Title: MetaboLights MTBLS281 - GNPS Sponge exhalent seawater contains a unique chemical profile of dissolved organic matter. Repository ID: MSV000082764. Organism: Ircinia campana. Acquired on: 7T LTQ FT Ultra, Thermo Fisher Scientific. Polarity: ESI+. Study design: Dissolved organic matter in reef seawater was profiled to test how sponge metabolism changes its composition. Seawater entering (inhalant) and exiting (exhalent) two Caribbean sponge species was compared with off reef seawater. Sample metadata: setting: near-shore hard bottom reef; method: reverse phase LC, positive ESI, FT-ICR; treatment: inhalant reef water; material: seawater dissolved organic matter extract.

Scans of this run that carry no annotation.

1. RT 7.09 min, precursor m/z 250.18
strong (>30%): 232.1083
medium (5-30%): 156.0052 178.1163 190.1815 204.0005 206.1048 208.0097 220.1023 221.8961 233.0024

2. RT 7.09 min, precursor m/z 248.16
strong (>30%): 230.1041 230.9918
medium (5-30%): 188.0985 202.0526 203.1144 204.1589 206.0867 216.1424 220.1318 238.9402

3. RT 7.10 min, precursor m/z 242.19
strong (>30%): 224.1525
medium (5-30%): 181.9874 200.0943 207.0310
weak (<5%): 165.0370 196.1102 206.0389 210.0126 214.0610 225.0649

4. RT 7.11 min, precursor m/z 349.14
strong (>30%): 330.2628 331.1130
medium (5-30%): 276.1766 286.1559 290.2379 303.1864 304.1300 305.1395 313.1059 332.0951

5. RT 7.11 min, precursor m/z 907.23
strong (>30%): 888.3541 889.1474
medium (5-30%): 449.1042 711.3191 721.8945 753.4858 754.1865 857.3768 863.3081 870.5745

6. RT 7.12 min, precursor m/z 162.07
strong (>30%): 118.9001 119.9166
medium (5-30%): 143.9960
weak (<5%): 137.9122 145.1308

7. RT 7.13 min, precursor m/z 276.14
strong (>30%): 258.1125
medium (5-30%): 176.0517 216.0898 230.1066 232.0227 240.1460 244.1259 245.0446 248.1828 259.0914

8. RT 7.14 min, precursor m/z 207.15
strong (>30%): 189.1241 190.0574
medium (5-30%): 122.0165 149.1007 162.9236 164.8868 179.0597
weak (<5%): 151.0757 161.0407 164.0377

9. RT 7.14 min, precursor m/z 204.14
strong (>30%): 169.0289 186.0307
medium (5-30%): 109.0900 125.9358 134.9577 167.9761 186.9760
weak (<5%): 93.0156 144.1009 175.9487

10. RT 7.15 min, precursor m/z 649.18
strong (>30%): 630.2184 631.1644
medium (5-30%): 569.3161 586.3382 587.3569 604.2921 605.1575 613.1445 614.0834 632.0787

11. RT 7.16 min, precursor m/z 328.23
strong (>30%): 283.1090 310.0717
medium (5-30%): 282.1256 284.2785 292.0499 311.0469
weak (<5%): 266.1180 268.2453 293.1159 300.1769

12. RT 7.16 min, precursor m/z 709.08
strong (>30%): 690.1671 691.1891
medium (5-30%): 647.0872 664.1837 665.0053 672.0655 673.1595 673.9752 686.9545 692.0434

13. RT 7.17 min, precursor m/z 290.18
strong (>30%): 272.1102 290.1760
medium (5-30%): 216.0473 230.0410 231.0136 244.1068 246.0107 254.1548 262.0332 273.1012

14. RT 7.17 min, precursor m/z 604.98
strong (>30%): 569.1545 586.1973 587.0863
medium (5-30%): 489.1837 543.2166 560.2161 561.2360 568.0770 588.1038 595.8302

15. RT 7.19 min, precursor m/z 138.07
strong (>30%): 95.9029 109.9936 120.0113 120.9669
medium (5-30%): 55.9073 68.9200 107.9732 111.0824
weak (<5%): 66.8812 77.9519

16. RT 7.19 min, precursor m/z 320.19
strong (>30%): 302.0315
medium (5-30%): 176.1093 230.1635 235.1050 258.0992 260.2020 274.1837 276.1574 284.1426 303.0670

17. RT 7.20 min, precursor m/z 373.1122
strong (>30%): 354.2131 355.1072
medium (5-30%): 326.1107 327.0438 328.1877 329.1893 330.1071 336.2285 337.0121 356.1205

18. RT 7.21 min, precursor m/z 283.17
strong (>30%): 88.8980 133.0007 177.0679 265.0844
medium (5-30%): 195.0448 237.0359 239.1890 255.1515 264.1727 266.1859

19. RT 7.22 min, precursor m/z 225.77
strong (>30%): 207.0484 208.1059
medium (5-30%): 83.8827 165.0195 166.0009 179.0495 179.9985 188.9778 198.1108 209.1261

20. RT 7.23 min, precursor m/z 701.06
strong (>30%): 682.1667 683.1075
medium (5-30%): 525.2120 621.1273 639.1805 646.8369 657.1632 664.8569 666.2151 684.1642

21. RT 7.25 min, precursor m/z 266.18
strong (>30%): 178.1233 248.0366
medium (5-30%): 180.0725 192.1009 206.0101 220.1066 222.1813 234.0870 249.1093 256.9277

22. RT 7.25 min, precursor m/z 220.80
strong (>30%): 202.0379 203.0701
medium (5-30%): 162.9962 174.0833 175.0123 176.0677 176.9827 178.1046 192.1329 204.0070

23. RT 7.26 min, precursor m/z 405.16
strong (>30%): 285.9792 387.1890
medium (5-30%): 256.0685 304.1051 360.1819 369.1002 386.1904 388.2007
weak (<5%): 359.0683 361.1967

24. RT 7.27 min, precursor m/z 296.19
strong (>30%): 278.1331
medium (5-30%): 208.1781 232.0969 234.0340 236.1734 250.1147 252.2073 260.1127 277.1327 279.0468

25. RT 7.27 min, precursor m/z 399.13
strong (>30%): 381.1643
medium (5-30%): 352.9791 354.1444 354.9414 363.1226 364.1271 367.1899 380.1806 382.0823 389.9982

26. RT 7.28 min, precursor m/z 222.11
strong (>30%): 204.0696
medium (5-30%): 162.9884 194.0634 203.1267
weak (<5%): 162.0655 166.0720 176.0725 178.0408 180.0984 205.1079

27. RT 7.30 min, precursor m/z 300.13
strong (>30%): 254.1026 282.0925
medium (5-30%): 154.9684 255.1769 256.0859 264.1432 281.0508 283.1156
weak (<5%): 239.0832 240.1026

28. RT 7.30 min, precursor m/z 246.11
strong (>30%): 228.0067
medium (5-30%): 200.0903 202.1040
weak (<5%): 186.0162 187.0831 218.0394 228.9892

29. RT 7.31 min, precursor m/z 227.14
strong (>30%): 209.0532
medium (5-30%): 152.1448 167.0604 181.0073 182.2025 183.0685 191.1243 194.9299 199.0759 210.0002

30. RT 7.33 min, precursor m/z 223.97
strong (>30%): 204.9907 206.0123
medium (5-30%): 163.0197 163.9594 164.9901 177.0828 178.0349 192.1510 196.0563 207.0396
